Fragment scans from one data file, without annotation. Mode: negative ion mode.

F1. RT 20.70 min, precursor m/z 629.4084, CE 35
375.3212;2.3%
391.3171;2.6%
399.3226;2.8%
403.3191;3.1%
417.3345;2.7%
421.3302;11.6%
433.3312;6.0%
453.1588;6.5%
453.3594;7.5%
454.3628;2.7%
511.3703;24.5%
512.3739;7.3%
549.2453;2.5%
549.3884;2.6%
569.3810;31.2%
570.3839;4.6%
611.3943;100.0%
612.3988;36.9%

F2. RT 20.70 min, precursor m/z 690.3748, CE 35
514.3262;100.0%
515.3297;22.0%

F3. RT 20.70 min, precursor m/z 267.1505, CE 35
161.1500;2.4%
205.1440;8.0%
205.1804;7.4%
221.8645;2.0%
223.1562;100.0%
223.1920;7.1%
224.1598;12.0%
249.1381;6.3%
249.1744;10.9%

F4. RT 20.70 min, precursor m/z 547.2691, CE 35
371.1858;4.5%
371.2212;2.4%
371.2810;7.8%
479.2387;11.6%
479.2747;100.0%
480.2424;2.5%
480.2782;22.2%
501.2590;50.4%
502.2620;9.1%
502.2983;11.4%
503.2754;7.3%

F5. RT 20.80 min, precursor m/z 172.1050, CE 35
131.0522;2.1%
154.9411;5.0%
155.9726;100.0%
156.9877;73.8%

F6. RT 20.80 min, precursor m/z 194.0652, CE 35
99.9656;2.8%
149.0234;4.1%
150.0102;100.0%
151.0078;7.9%

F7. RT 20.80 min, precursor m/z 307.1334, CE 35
124.0069;100.0%
227.0380;14.9%

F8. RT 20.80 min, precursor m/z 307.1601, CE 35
124.0165;100.0%
227.0574;7.3%
250.1332;2.6%

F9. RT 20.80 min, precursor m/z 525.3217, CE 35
329.2449;17.3%
330.2488;23.1%
331.2620;34.2%
333.2772;17.1%
335.2565;29.5%
347.2576;23.5%
349.2734;96.2%
350.2769;16.0%
359.2586;35.0%
361.2745;38.6%
389.2719;20.3%
401.2730;30.0%
403.2886;78.8%
404.2922;15.0%
427.2908;23.5%
463.3148;14.9%
507.3085;100.0%
508.3120;18.5%

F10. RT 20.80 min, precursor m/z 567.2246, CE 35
193.0537;10.0%
319.0971;3.9%
337.1094;100.0%
338.1129;9.1%
376.1743;8.2%
391.2487;2.3%
530.3460;17.7%
531.3485;5.9%
532.0297;3.2%
532.3604;3.6%

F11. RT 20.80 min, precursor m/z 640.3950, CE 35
464.2413;100.0%
465.1840;25.6%

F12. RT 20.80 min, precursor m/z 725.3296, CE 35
319.1662;16.4%
320.1697;2.7%
404.1777;2.0%
405.1535;100.0%
406.1572;14.7%
463.2732;2.5%
678.3394;10.3%
679.3442;10.0%
680.3446;3.3%

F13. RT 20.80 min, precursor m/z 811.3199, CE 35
405.1568;100.0%
406.1606;17.0%

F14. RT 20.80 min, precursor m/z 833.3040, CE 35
311.1196;4.0%
373.0738;2.5%
399.1433;3.1%
405.1569;22.7%
406.1606;3.4%
427.1408;32.8%
428.1440;5.0%
445.1529;4.7%
481.2079;23.5%
482.2112;5.1%
603.1883;30.3%
604.1920;6.0%
657.2550;100.0%
658.2587;26.6%

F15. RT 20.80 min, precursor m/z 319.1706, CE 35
95.0234;9.9%
103.0140;2.2%
113.0356;100.0%
114.0392;4.1%
143.1219;22.4%
175.0420;45.0%
176.0455;2.4%
193.0543;13.2%
293.0991;3.6%

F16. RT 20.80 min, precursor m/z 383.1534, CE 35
207.1208;34.6%
220.0645;64.1%
276.1787;18.0%
303.0869;37.7%
303.1063;12.7%
304.1186;64.4%
304.1540;15.6%
321.2069;28.2%
338.1794;13.1%
339.1268;18.9%
339.2172;38.7%
339.2530;13.3%
353.1421;36.1%
365.0328;26.0%
365.1966;100.0%
365.2330;44.5%
366.2005;15.0%
369.1311;19.4%

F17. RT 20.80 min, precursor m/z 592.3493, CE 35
331.1757;2.5%
371.2587;6.4%
389.2692;100.0%
390.2725;17.7%
525.2694;6.8%
532.3277;3.4%
547.1838;2.8%
547.2526;9.0%
549.3437;22.8%
550.3377;32.2%
551.3411;7.4%
574.3381;5.0%

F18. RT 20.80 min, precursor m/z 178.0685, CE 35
134.0203;100.0%

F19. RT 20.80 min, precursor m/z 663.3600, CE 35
331.1758;100.0%
332.1790;11.7%
617.3491;2.2%

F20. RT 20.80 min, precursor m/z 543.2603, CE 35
193.0552;5.2%
295.0969;2.3%
319.0987;2.9%
337.1108;100.0%
338.1146;9.9%
355.1232;10.0%

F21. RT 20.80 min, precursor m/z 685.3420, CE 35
331.1758;100.0%
332.1789;10.6%

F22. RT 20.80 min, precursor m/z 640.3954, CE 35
464.3466;100.0%
465.3502;21.2%
622.3822;5.8%

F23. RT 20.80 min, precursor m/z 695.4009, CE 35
331.1756;100.0%
332.1790;11.7%
519.2564;19.0%
520.2615;3.7%
529.1893;7.8%
628.0371;2.5%
649.2259;2.6%
659.2705;3.4%
680.2083;2.3%

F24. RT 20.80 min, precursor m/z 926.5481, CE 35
331.1756;100.0%
332.1789;11.5%
385.1685;2.0%
572.2524;2.5%
593.3511;2.9%
594.1747;2.9%
595.1809;3.1%
716.2697;4.5%

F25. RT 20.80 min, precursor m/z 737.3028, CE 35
331.1757;25.1%
332.1793;2.0%
383.1529;37.7%
384.1558;4.4%
405.1187;100.0%
405.2129;2.8%
406.1222;12.5%
562.1633;2.0%
616.3463;2.3%
617.1217;2.2%
640.3336;7.2%
701.3064;8.3%

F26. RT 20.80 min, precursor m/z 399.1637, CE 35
331.1760;100.0%
332.1791;14.3%

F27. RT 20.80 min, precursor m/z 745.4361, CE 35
337.1125;17.0%
407.3201;100.0%
408.3240;24.0%

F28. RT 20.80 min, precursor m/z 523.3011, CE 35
328.2317;25.1%
329.2397;100.0%
330.2434;16.6%
331.2558;13.1%
341.2409;10.0%
345.2360;11.7%
347.2152;27.2%
347.2519;36.7%
383.2550;11.1%
399.2520;10.3%
401.2670;11.0%
417.2639;10.1%
443.2817;22.3%
455.2297;9.8%
463.2727;8.1%
488.0842;8.1%
505.2866;54.1%
506.2902;12.5%

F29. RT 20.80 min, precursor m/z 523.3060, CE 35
328.2373;22.3%
329.2454;100.0%
330.2488;16.9%
331.2613;12.5%
341.2463;11.2%
345.2416;12.4%
347.2206;43.7%
347.2575;35.3%
383.2607;11.4%
401.2736;10.7%
417.2694;10.8%
443.2874;24.6%
455.2346;88.1%
456.2382;14.7%
487.1742;14.2%
505.2923;53.6%
506.1618;20.4%
506.2966;10.1%

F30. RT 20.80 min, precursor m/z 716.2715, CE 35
331.1757;10.7%
383.1537;11.2%
387.1106;55.9%
403.1055;44.2%
420.1082;34.2%
444.1081;97.3%
445.1155;87.5%
457.1161;100.0%
458.1215;13.1%
459.0953;47.3%
470.1241;11.7%
472.1029;40.6%
473.1086;10.7%
498.1186;18.8%
499.1258;21.1%
541.2462;10.1%
560.1190;17.2%
716.2700;46.4%
